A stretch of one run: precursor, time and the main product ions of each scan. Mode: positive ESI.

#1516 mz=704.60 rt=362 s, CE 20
mz:104.11 height:259
mz:184.08 height:10000
mz:185.08 height:606
mz:496.35 height:275
mz:685.44 height:283
mz:701.57 height:502
mz:702.58 height:590
mz:704.59 height:2124

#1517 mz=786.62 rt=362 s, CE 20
mz:184.08 height:10000
mz:783.59 height:1317
mz:784.59 height:6055
mz:786.61 height:6021

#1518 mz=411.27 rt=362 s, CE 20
mz:155.02 height:9492
mz:173.03 height:2539
mz:313.28 height:10000
mz:314.28 height:2323
mz:393.25 height:6772

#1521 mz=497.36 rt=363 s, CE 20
mz:86.10 height:280
mz:104.11 height:5557
mz:105.11 height:292
mz:125.00 height:136
mz:184.08 height:10000
mz:185.08 height:488
mz:258.12 height:160
mz:313.28 height:142
mz:478.34 height:414
mz:479.34 height:114
mz:497.35 height:2106

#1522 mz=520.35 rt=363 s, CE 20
mz:86.10 height:329
mz:104.11 height:7729
mz:105.11 height:287
mz:125.01 height:131
mz:184.08 height:10000
mz:185.08 height:336
mz:258.12 height:201
mz:502.34 height:148
mz:504.35 height:356
mz:506.37 height:311
mz:518.33 height:102
mz:520.35 height:3152

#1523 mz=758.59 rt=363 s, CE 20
mz:184.08 height:8394
mz:758.58 height:10000

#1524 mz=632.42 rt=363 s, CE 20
mz:385.32 height:10000
mz:386.32 height:4119
mz:403.33 height:6807
mz:579.36 height:3384

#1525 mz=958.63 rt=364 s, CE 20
mz:496.35 height:9077
mz:497.35 height:3696
mz:498.35 height:761
mz:520.35 height:1006
mz:521.35 height:446
mz:522.36 height:4436
mz:523.37 height:1281
mz:524.38 height:10000
mz:525.38 height:2693
mz:526.38 height:467

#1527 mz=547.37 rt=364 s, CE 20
mz:86.10 height:496
mz:104.11 height:9290
mz:105.12 height:779
mz:184.08 height:10000
mz:185.08 height:1156
mz:528.35 height:847
mz:544.35 height:2333
mz:545.35 height:4584
mz:547.37 height:5369

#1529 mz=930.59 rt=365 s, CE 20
mz:494.33 height:199
mz:496.35 height:10000
mz:497.35 height:2576
mz:498.35 height:368
mz:520.35 height:306
mz:522.36 height:615
mz:523.37 height:198
mz:524.38 height:1169
mz:525.38 height:238

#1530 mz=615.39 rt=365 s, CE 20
mz:204.09 height:10000
mz:385.32 height:9009
mz:386.32 height:6958
mz:403.33 height:9009

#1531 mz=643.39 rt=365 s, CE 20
mz:414.31 height:792
mz:415.32 height:756
mz:432.32 height:10000
mz:433.32 height:2769
mz:434.33 height:484
mz:450.33 height:7759
mz:451.33 height:2255
mz:452.33 height:569
mz:608.36 height:461
mz:626.36 height:4302
mz:627.36 height:1830
mz:628.37 height:463
mz:643.39 height:2212

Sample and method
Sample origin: Homo sapiens
Mass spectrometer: Bruker Impact II QqTOF
Method: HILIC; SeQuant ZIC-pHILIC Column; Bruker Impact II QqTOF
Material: serum
Clinical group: compensated NAFLD-related cirrhosis
This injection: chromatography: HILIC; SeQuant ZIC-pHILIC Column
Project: Cirrhosis-related metabolomics study
Accession: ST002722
